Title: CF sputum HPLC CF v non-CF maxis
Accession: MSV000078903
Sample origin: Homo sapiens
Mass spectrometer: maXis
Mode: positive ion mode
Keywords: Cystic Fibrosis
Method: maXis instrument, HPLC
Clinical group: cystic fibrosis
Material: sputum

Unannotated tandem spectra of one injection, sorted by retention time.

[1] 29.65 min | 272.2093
130.064 4
158.058 3
159.068 100
160.072 12
172.075 46
173.082 13
186.092 5

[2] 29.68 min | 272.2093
159.068 100
160.072 13
172.076 53
173.081 11
186.091 6

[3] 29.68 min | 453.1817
111.117 16
121.099 20
124.013 9
129.103 9
135.118 15
155.009 15
165.160 9
184.068 10
237.224 15
280.265 17
281.127 10
311.256 100
312.264 23
414.288 10

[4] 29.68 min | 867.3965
453.167 100
454.170 22
455.170 11
456.172 4

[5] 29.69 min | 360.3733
66.989 9
91.054 51
102.091 6
135.119 7
136.085 8
166.017 7
185.016 7
218.091 8
242.155 8
243.135 6
268.299 100
269.299 23
291.053 6
358.368 14

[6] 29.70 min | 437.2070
109.066 8
120.964 9
146.027 8
150.844 9
153.025 8
157.083 9
168.031 9
169.050 17
184.073 19
235.055 9
259.093 17
303.120 100
304.124 25
305.125 11

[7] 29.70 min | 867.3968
453.168 100
454.171 28
455.169 11

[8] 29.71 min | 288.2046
130.062 10
144.043 7
158.062 7
159.068 100
160.072 15
161.077 7
162.054 26
163.058 9
172.075 19
173.082 15
175.061 7
186.091 33
187.093 10
242.151 6

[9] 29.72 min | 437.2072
91.062 9
119.084 15
125.096 9
125.149 9
135.067 10
136.085 10
153.035 11
169.051 12
175.099 9
184.077 9
259.097 14
303.118 100
304.125 22
417.130 9

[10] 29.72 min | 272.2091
120.049 4
130.064 4
159.068 100
160.072 13
172.076 41
173.081 7
174.087 4
186.093 6

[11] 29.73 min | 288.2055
144.045 5
159.069 100
160.071 12
162.055 40
163.059 6
172.076 21
173.081 7
175.063 9
184.203 5
186.091 27
200.102 6
214.117 7
228.137 5
242.159 8

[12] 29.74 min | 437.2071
115.923 9
119.087 9
120.088 10
126.027 10
157.058 13
159.076 9
175.149 9
243.097 13
279.270 18
303.120 100
304.125 14
312.100 12
407.187 10
434.487 10

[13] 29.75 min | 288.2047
144.045 7
159.068 100
160.073 23
161.075 8
162.054 32
163.062 8
172.075 18
173.079 8
175.063 8
186.091 27
187.094 13
188.071 6
200.109 6
270.181 9

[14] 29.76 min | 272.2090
130.070 5
137.059 5
146.060 5
158.096 6
158.922 5
159.069 100
159.125 5
160.071 14
161.075 5
172.076 55
173.082 11
175.154 5
185.080 8
186.091 9

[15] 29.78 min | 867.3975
453.167 100
454.169 25
455.170 13

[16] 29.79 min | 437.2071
120.832 7
135.078 7
136.115 8
144.101 7
223.960 8
229.083 8
235.034 10
259.090 19
297.272 8
299.250 10
303.119 100
304.123 21
322.347 7
377.277 8

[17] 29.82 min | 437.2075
117.071 7
120.092 8
131.019 7
135.081 9
137.021 7
156.075 7
164.027 7
235.089 8
242.075 7
259.091 10
303.121 100
304.122 28
338.094 8
411.952 7

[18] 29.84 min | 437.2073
105.071 7
108.096 6
156.926 6
166.035 6
184.077 6
229.084 9
257.217 6
259.097 12
265.276 6
268.267 6
299.261 8
303.120 100
304.122 23
366.973 6

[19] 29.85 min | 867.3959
453.168 100
454.170 28
455.166 11

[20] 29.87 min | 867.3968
453.168 100
454.170 26
455.169 11

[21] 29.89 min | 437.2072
119.085 14
169.047 9
183.034 10
229.083 12
259.096 18
301.804 8
303.120 100
304.124 34
305.123 19
310.181 8
315.163 10
329.720 11
355.107 9
405.289 9

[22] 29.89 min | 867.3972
453.167 100
454.169 30
455.170 11

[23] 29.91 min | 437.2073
102.914 7
137.098 6
144.027 5
146.977 7
158.066 5
159.082 5
189.168 6
199.082 5
235.030 5
259.091 7
303.120 100
304.128 14
306.310 5
342.050 6

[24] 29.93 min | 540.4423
119.086 3
146.981 8
155.108 5
167.102 5
169.085 12
184.071 7
197.082 12
214.165 4
241.109 6
270.279 100
271.279 26
288.289 6
297.170 11
298.172 7

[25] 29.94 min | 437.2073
119.086 8
135.078 8
136.080 8
141.013 8
155.068 8
175.159 8
229.082 13
247.128 9
259.097 13
260.094 12
303.118 100
303.977 10
304.124 26
309.877 8

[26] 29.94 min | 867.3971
453.167 100
454.171 21
455.169 11

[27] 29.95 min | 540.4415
146.983 9
150.966 4
164.066 6
169.086 9
184.071 5
197.080 16
226.949 5
270.280 100
271.284 24
297.170 18
298.175 6
437.196 5
483.244 5
484.260 4

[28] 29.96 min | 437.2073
98.099 7
107.086 10
128.072 8
159.077 7
169.043 12
174.875 8
184.075 9
187.197 7
234.163 8
237.963 8
259.090 16
303.119 100
304.128 21
305.123 13

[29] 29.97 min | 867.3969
453.167 100
454.171 26
455.168 11

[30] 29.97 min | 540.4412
111.084 4
146.984 11
167.105 7
177.096 4
184.072 26
197.082 24
225.098 5
270.279 100
271.282 35
282.274 4
288.289 10
297.172 21
337.274 9
483.250 5

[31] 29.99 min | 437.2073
119.084 5
135.083 6
153.028 6
207.185 6
229.085 9
243.090 6
246.094 7
259.096 9
299.308 9
301.329 6
303.120 100
304.125 13
397.974 6
420.183 5

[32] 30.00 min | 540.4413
125.000 5
146.981 11
155.072 7
169.085 12
184.072 14
197.081 15
270.103 4
270.280 100
271.283 21
288.286 9
297.173 15
298.168 5
337.271 4
483.247 4

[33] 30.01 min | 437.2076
133.098 5
135.084 7
138.031 7
144.027 5
159.080 6
229.087 5
259.097 6
285.104 6
300.307 7
303.119 100
304.125 18
305.125 8
348.162 5
366.900 6

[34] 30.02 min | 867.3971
453.167 100
454.171 23
455.169 10

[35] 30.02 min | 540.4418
146.982 11
169.088 10
184.074 20
197.080 14
256.265 5
268.228 5
270.279 100
271.282 26
272.282 6
288.287 7
297.171 18
337.274 6
439.190 4
446.226 4

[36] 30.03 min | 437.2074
107.086 6
111.049 5
117.027 6
159.079 5
171.099 6
178.054 6
229.084 10
236.090 6
259.095 15
303.120 100
304.124 17
305.121 10
335.394 5
349.183 5

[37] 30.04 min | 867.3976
453.167 100
454.171 27
455.169 12

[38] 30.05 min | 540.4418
146.980 15
151.074 9
167.107 8
169.084 8
184.072 27
197.081 11
241.104 12
270.279 100
270.973 10
271.282 26
288.291 10
297.169 11
298.166 9
483.249 8

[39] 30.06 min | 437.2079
119.088 5
153.032 3
169.048 7
229.081 3
259.094 8
303.120 100
304.124 18
305.123 4
377.180 4
407.193 4

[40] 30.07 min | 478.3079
99.054 9
100.058 9
119.086 13
123.121 11
124.015 9
133.104 11
207.171 15
216.064 9
223.066 9
282.722 9
337.274 100
338.271 28
437.198 13
438.208 11

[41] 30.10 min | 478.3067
95.086 11
107.085 9
123.118 11
133.101 8
135.113 8
139.114 9
154.005 10
161.132 10
179.152 9
245.223 12
306.277 14
336.263 9
337.275 100
338.277 22

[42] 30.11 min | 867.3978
453.167 100
454.171 30
455.171 11

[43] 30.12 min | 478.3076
95.083 12
97.099 12
119.087 8
121.098 12
122.999 8
123.115 11
137.137 8
147.120 8
195.174 8
245.228 13
307.283 8
313.274 9
337.274 100
338.275 14

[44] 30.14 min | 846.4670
119.086 24
120.089 4
135.081 6
281.139 11
415.212 35
416.214 11
437.193 100
438.195 9

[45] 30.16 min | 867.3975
453.168 100
454.170 25
455.168 12
456.170 4

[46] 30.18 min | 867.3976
453.168 100
454.170 29
455.168 12

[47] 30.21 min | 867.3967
453.167 100
454.171 20
455.167 10

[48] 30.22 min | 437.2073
153.160 5
159.077 9
161.098 5
167.010 6
169.043 6
175.080 6
177.088 5
181.051 5
221.057 5
259.098 7
303.120 100
304.124 6
391.189 5
407.180 5

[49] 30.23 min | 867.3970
453.167 100
454.170 26
455.167 12
456.167 4

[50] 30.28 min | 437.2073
105.002 15
113.095 16
119.086 22
120.086 15
146.982 13
193.093 17
199.034 19
207.102 15
217.023 16
243.100 14
244.108 15
303.121 100
394.843 18
435.268 18

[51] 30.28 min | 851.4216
299.257 3
437.194 100
438.194 32
439.202 11
522.263 3

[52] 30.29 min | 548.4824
115.967 7
120.965 15
164.011 9
167.980 11
184.071 12
219.174 40
220.178 7
263.162 6
270.280 100
271.283 21
288.291 6
385.276 16
407.257 10
505.230 10

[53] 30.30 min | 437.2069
111.043 22
112.049 20
129.076 22
133.089 23
158.078 19
159.085 18
178.094 18
195.082 18
237.056 19
259.089 33
303.120 100
304.126 50
309.198 23
335.125 29

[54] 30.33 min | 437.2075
133.086 8
146.982 9
153.018 8
155.071 16
165.111 9
210.977 10
229.087 14
259.093 16
280.946 9
299.255 11
303.120 100
304.123 10
335.127 10
356.187 9

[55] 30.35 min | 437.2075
103.965 22
110.100 23
127.054 24
156.993 24
164.073 25
169.046 21
235.998 23
257.035 22
259.088 23
303.119 100
303.228 20
304.121 32
305.120 21
381.397 20

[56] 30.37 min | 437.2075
167.033 12
169.047 25
244.058 12
255.025 15
255.997 14
259.094 20
285.947 12
290.900 13
303.120 100
304.123 13
337.264 12
364.759 14
367.148 13
418.397 12

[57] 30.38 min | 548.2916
120.966 88
145.998 17
164.009 59
184.071 17
219.173 40
270.278 64
271.280 22
385.274 100
386.275 38
387.281 18
407.255 66
408.257 24
505.233 52
506.236 18

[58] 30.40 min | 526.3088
105.070 13
119.085 25
120.966 32
121.102 12
131.086 19
135.117 12
145.102 13
147.116 14
164.009 30
361.274 17
383.256 12
385.273 100
386.277 27
481.233 17

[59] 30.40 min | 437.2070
169.051 17
171.930 13
175.791 15
221.054 12
229.085 13
244.158 15
255.149 12
259.090 15
260.098 12
303.119 100
305.127 16
310.199 13
343.196 11
435.274 11

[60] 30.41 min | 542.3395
104.105 11
125.004 8
146.981 100
147.985 6
148.989 5
167.979 13
184.074 61
185.076 9
337.275 40
338.274 14
359.261 9
439.217 7
483.246 32
484.258 8

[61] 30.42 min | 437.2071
63.955 28
102.089 37
147.112 32
161.059 30
169.048 32
177.093 36
243.984 29
259.092 33
303.121 100
304.124 57
308.178 32
325.133 34
344.200 28
350.369 29

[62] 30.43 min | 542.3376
104.107 6
146.953 5
146.982 100
164.994 6
167.979 8
184.073 66
185.989 7
337.275 50
338.274 21
339.284 7
359.256 11
483.247 31
484.253 6
503.214 5

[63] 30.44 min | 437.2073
120.088 15
129.054 17
142.939 17
146.982 28
155.073 21
160.077 18
169.049 19
179.088 16
220.100 15
235.032 28
259.099 24
303.062 16
303.119 100
435.211 27

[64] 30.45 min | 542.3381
104.108 9
124.998 6
146.982 92
164.993 15
167.980 13
184.073 100
185.992 9
205.070 6
337.274 80
338.273 15
359.258 11
479.187 5
483.247 37
484.250 14

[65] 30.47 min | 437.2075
102.093 12
118.982 13
129.063 14
136.046 13
153.013 14
155.014 16
155.063 13
196.980 14
221.053 14
259.095 25
303.119 100
304.127 24
344.149 14
435.255 12

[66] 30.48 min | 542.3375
104.107 6
124.999 6
146.981 47
147.984 4
167.979 5
184.074 100
185.078 5
185.990 7
337.272 28
338.273 7
339.277 4
359.244 5
483.249 23
484.250 7

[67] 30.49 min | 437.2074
146.981 30
162.136 11
188.797 11
218.170 12
221.047 11
235.036 12
264.265 20
283.220 13
294.270 12
303.121 100
304.121 16
314.912 17
335.122 19
368.040 14

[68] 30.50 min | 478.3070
95.085 8
107.084 7
111.114 11
119.088 8
133.100 9
148.117 6
149.134 6
184.071 10
216.068 8
306.276 15
337.274 100
338.275 28
339.289 6
475.337 7

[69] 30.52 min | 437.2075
120.086 15
131.001 16
135.039 14
155.066 22
157.065 14
184.071 20
199.003 13
221.056 13
235.031 17
239.237 13
264.959 14
303.120 100
304.127 27
335.122 25

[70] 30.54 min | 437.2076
125.000 29
181.025 33
183.042 27
191.038 32
213.061 35
246.943 27
259.092 43
274.078 28
289.106 28
289.140 28
303.121 100
304.123 68
326.321 31
419.402 28

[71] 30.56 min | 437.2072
127.018 28
146.984 27
159.075 27
169.051 29
184.076 27
217.020 30
221.060 30
232.902 29
256.026 27
264.265 30
303.120 100
304.126 52
305.125 41
306.133 30

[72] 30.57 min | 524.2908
107.087 17
120.967 63
133.100 25
145.997 15
164.008 100
184.073 41
195.003 18
339.289 15
361.273 44
383.255 57
384.257 18
385.274 26
481.233 62
482.239 16

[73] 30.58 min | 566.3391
104.105 15
129.051 8
129.103 7
146.982 100
164.991 11
171.119 9
184.074 24
226.948 8
305.215 9
361.275 33
383.253 19
507.249 35
508.253 20
563.377 14

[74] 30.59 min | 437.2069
146.984 13
169.053 15
175.080 16
199.124 16
217.026 14
217.079 13
229.082 12
259.101 23
259.169 14
282.274 14
303.119 100
304.126 22
305.116 14
352.348 15

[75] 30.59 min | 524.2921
119.088 23
120.966 95
157.103 26
164.008 69
173.018 25
184.076 53
185.078 34
361.273 61
362.279 38
383.255 58
384.264 39
385.275 41
481.232 100
482.229 23

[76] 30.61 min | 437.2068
104.110 26
125.040 24
169.051 24
190.997 24
197.978 27
252.899 22
259.095 47
260.114 26
303.119 76
303.156 25
304.121 100
314.278 21
340.291 22
377.173 24

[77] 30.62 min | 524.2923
105.071 26
119.084 24
120.967 35
133.100 22
159.114 21
164.006 45
184.073 43
339.289 37
361.272 54
383.260 51
385.271 42
481.234 100
482.234 44
483.252 22

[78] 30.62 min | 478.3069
95.085 8
104.106 8
109.101 18
119.085 12
163.148 13
179.141 12
245.229 10
306.279 36
337.273 100
338.277 40
339.286 10
475.318 26
475.358 10
476.335 8

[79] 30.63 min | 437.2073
109.101 12
115.965 17
136.080 14
158.964 13
169.051 13
169.977 14
184.072 14
252.877 13
259.096 24
275.010 13
303.120 100
304.124 24
389.100 13
435.274 13

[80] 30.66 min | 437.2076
95.087 14
118.086 13
124.117 16
141.018 14
169.048 23
177.215 15
187.042 14
229.079 35
237.050 27
244.130 14
303.118 100
304.117 29
345.814 16
435.336 15

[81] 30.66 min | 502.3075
95.085 21
107.086 20
119.086 36
120.967 37
129.055 28
133.101 41
164.009 25
173.018 17
203.178 25
330.278 26
337.276 25
361.274 100
362.279 36
457.230 38

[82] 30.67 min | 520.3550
104.107 38
120.965 8
124.999 13
164.005 5
166.060 5
184.073 100
185.077 17
258.105 7
337.283 7
339.297 6
361.275 7
461.201 5
481.232 19
504.334 5

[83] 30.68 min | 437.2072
158.083 11
169.046 11
170.092 9
199.079 12
229.080 9
237.053 9
247.249 11
259.091 29
272.002 9
289.234 11
301.141 9
303.119 100
304.122 14
380.436 11

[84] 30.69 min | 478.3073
95.084 9
109.102 14
121.101 12
133.100 11
135.114 11
145.103 13
166.076 9
173.018 8
263.235 9
306.280 14
337.274 100
338.276 22
339.293 20
476.327 10

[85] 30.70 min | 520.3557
104.107 25
120.964 7
146.005 5
164.007 6
184.073 100
185.076 14
258.112 11
264.238 5
337.277 7
339.290 5
361.270 6
383.254 8
481.234 13
502.338 5

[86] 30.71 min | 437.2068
54.942 13
158.962 13
169.048 11
185.127 10
229.078 19
257.109 10
259.095 28
264.272 13
265.270 10
273.062 10
303.122 100
304.120 17
305.124 19
421.298 12

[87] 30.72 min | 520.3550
104.107 24
120.966 5
124.999 6
137.066 4
184.073 100
185.073 5
186.078 5
194.999 4
289.170 4
337.268 4
361.273 5
463.232 5
481.228 10
502.324 6

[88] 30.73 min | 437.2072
147.119 11
155.008 11
162.950 12
165.053 11
181.054 10
229.082 10
237.053 11
259.091 13
265.066 12
282.067 10
303.120 100
304.125 12
379.358 10
401.133 10

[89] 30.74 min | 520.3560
104.107 41
120.966 4
125.001 4
164.008 5
166.064 6
184.073 100
185.071 4
195.001 4
259.112 4
337.276 5
361.272 7
459.349 4
481.234 9
504.348 4

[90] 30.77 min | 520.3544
104.107 32
184.073 100
185.077 6
195.004 4
269.248 3
337.282 4
339.285 6
361.270 5
383.253 3
443.256 4
461.214 4
481.230 9
520.350 6

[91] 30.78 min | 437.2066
109.100 7
130.104 7
162.950 7
167.015 8
169.047 7
171.029 8
184.068 7
259.095 15
264.274 11
265.289 7
303.119 100
304.125 24
305.137 8
337.133 8
